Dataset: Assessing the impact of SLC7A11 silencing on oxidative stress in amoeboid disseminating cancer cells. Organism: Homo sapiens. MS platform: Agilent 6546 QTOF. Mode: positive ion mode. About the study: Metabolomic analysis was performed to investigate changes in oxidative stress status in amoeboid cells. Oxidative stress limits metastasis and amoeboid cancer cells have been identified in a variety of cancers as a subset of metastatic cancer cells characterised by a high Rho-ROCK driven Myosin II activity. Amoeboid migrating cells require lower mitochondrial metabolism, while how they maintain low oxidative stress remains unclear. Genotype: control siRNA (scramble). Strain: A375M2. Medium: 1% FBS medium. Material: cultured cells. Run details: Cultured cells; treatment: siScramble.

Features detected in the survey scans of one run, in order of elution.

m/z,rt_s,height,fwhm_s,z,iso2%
594.825,423,2.5e3,24,-,-
235.118,424,5.7e3,5,-,-
188.091,424,4.0e3,9,-,-
780.747,424,3.7e3,8,-,-
304.874,424,2.8e3,26,-,-
764.786,425,4.3e3,70,-,-
846.700,425,3.7e3,32,-,-
107.049,425,2.8e3,20,-,-
318.898,425,2.8e3,92,-,-
692.713,425,2.6e3,10,-,-
135.043,426,6.6e3,6,-,-
764.790,426,4.6e3,8,-,-
380.863,426,3.3e3,8,-,-
959.974,427,6.6e3,21,-,-
434.861,427,3.4e3,13,-,-
922.018,428,5.5e3,15,-,-
252.873,428,3.8e3,27,-,-
108.080,428,2.8e3,28,-,-
409.854,428,2.7e3,30,-,-
1000.677,428,2.6e3,75,-,-
211.105,428,2.6e3,34,-,-
698.733,428,2.6e3,51,-,-
284.889,430,3.1e3,53,-,-
132.101,431,3.1e3,7,-,-
612.777,431,2.8e3,7,-,-
325.865,431,2.5e3,7,-,-
405.846,432,3.6e3,6,-,-
215.088,432,3.5e3,20,-,-
156.138,432,2.7e3,22,-,-
414.867,432,2.5e3,46,-,-
236.910,433,6.1e3,12,-,-
472.797,433,3.0e3,6,-,-
616.812,433,2.6e3,34,-,-
414.851,434,4.4e3,8,-,-
550.877,434,3.2e3,25,-,-
221.956,434,2.7e3,11,-,-
318.964,435,6.3e3,9,-,-
116.089,435,5.5e3,24,-,-
340.946,435,3.7e3,11,-,-
388.243,435,3.4e3,4,-,-
